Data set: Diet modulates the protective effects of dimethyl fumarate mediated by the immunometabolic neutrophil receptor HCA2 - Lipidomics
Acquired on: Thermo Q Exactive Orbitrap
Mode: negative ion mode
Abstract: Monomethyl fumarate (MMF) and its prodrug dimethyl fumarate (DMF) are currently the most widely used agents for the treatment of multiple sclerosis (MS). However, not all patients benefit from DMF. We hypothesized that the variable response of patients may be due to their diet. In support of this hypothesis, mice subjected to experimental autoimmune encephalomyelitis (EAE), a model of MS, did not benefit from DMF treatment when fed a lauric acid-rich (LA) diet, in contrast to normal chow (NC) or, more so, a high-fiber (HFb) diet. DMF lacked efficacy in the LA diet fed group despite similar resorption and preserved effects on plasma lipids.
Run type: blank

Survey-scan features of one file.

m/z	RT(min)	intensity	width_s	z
916.854	30.96	2.2e4	14	-
662.382	30.96	2.2e4	17	-
636.760	30.96	1.9e4	31	-
919.811	30.98	3.5e4	109	-
970.826	30.98	2.3e4	46	-
908.859	30.98	2.2e4	13	-
1156.930	30.98	2.0e4	40	-
853.820	30.98	1.9e4	13	-
924.787	31.01	3.4e4	160	-
987.798	31.01	2.9e4	64	-
1250.709	31.01	2.6e4	40	-
1044.835	31.01	2.6e4	31	-
1306.115	31.01	2.3e4	30	-
1099.867	31.01	2.3e4	16	-
448.909	31.01	2.1e4	13	-
846.584	31.01	1.9e4	32	-
956.710	31.01	1.8e4	16	-
733.463	31.03	6.7e4	458	-
894.843	31.03	2.9e4	24	-
1206.772	31.03	2.7e4	40	-
1366.979	31.03	2.4e4	10	-
1128.899	31.03	2.3e4	16	-
1134.799	31.03	2.3e4	15	-
692.874	31.03	2.2e4	23	-
821.499	31.03	2.2e4	26	-
812.604	31.03	2.0e4	32	-
374.907	31.03	1.7e4	17	-
694.400	31.05	6.8e4	351	-
722.431	31.05	5.5e4	159	1
667.371	31.05	5.2e4	8	-
789.526	31.05	4.5e4	72	-
669.369	31.05	2.9e4	98	-
691.452	31.05	2.7e4	28	-
756.505	31.05	2.6e4	110	-
1212.994	31.05	2.6e4	24	-
851.824	31.05	2.6e4	43	-
848.865	31.05	2.5e4	42	-
1032.811	31.05	2.5e4	27	-
910.677	31.05	2.4e4	37	-
741.732	31.05	2.2e4	39	-
1361.174	31.07	2.4e4	7	-
763.492	31.07	2.0e4	40	-
692.448	31.07	1.9e4	7	-
1005.827	31.07	1.9e4	18	-
751.465	31.07	1.9e4	10	-
589.880	31.10	3.1e4	120	-
799.823	31.10	2.8e4	34	-
1266.987	31.10	2.3e4	32	-
784.536	31.10	2.2e4	64	-
565.801	31.10	2.2e4	10	-
1071.824	31.10	2.1e4	6	-
718.445	31.10	2.1e4	23	-
697.400	31.10	1.8e4	33	-
448.873	31.10	1.8e4	18	-
724.908	31.10	1.8e4	11	-
1044.753	31.12	2.9e4	80	-
1051.776	31.12	1.9e4	7	-
1231.792	31.15	2.0e4	16	-
1001.812	31.15	2.0e4	9	-
1163.807	31.15	2.0e4	10	-
780.492	31.15	1.8e4	10	-
566.901	31.17	3.3e4	61	-
572.853	31.17	2.0e4	13	-
283.264	31.17	1.8e4	10	-
828.849	31.19	2.6e4	26	-
652.837	31.19	2.3e4	24	-
783.105	31.19	2.0e4	16	-
750.845	31.19	1.9e4	23	-
721.841	31.22	2.2e4	11	-
770.864	31.22	2.2e4	16	-
964.824	31.22	2.1e4	19	-
500.853	31.22	1.9e4	93	-
740.849	31.22	1.8e4	8	-
935.845	31.24	3.1e4	98	-
672.907	31.24	1.9e4	10	-
821.499	31.24	1.9e4	16	-
788.813	31.24	1.8e4	23	-
688.429	31.24	1.8e4	7	-
1215.803	31.26	2.3e4	11	-
780.878	31.28	3.0e4	34	-
1202.783	31.28	2.7e4	12	-
1408.735	31.28	2.7e4	78	-
1192.756	31.28	2.4e4	11	-
595.860	31.28	2.4e4	75	-
714.928	31.28	2.2e4	33	-
873.619	31.28	2.0e4	14	-
1260.743	31.28	2.0e4	23	-
857.824	31.30	2.5e4	23	-
1112.739	31.30	2.4e4	24	-
1129.778	31.34	2.3e4	9	-
916.630	31.34	1.8e4	18	-
1134.796	31.37	3.7e4	16	-
987.068	31.37	2.6e4	44	-
809.720	31.37	2.3e4	43	-
987.797	31.37	2.1e4	17	-
1318.695	31.37	2.0e4	11	-
957.816	31.37	2.0e4	11	-
757.544	31.37	1.8e4	34	-
679.397	31.39	4.0e4	122	-
962.830	31.39	3.4e4	48	-
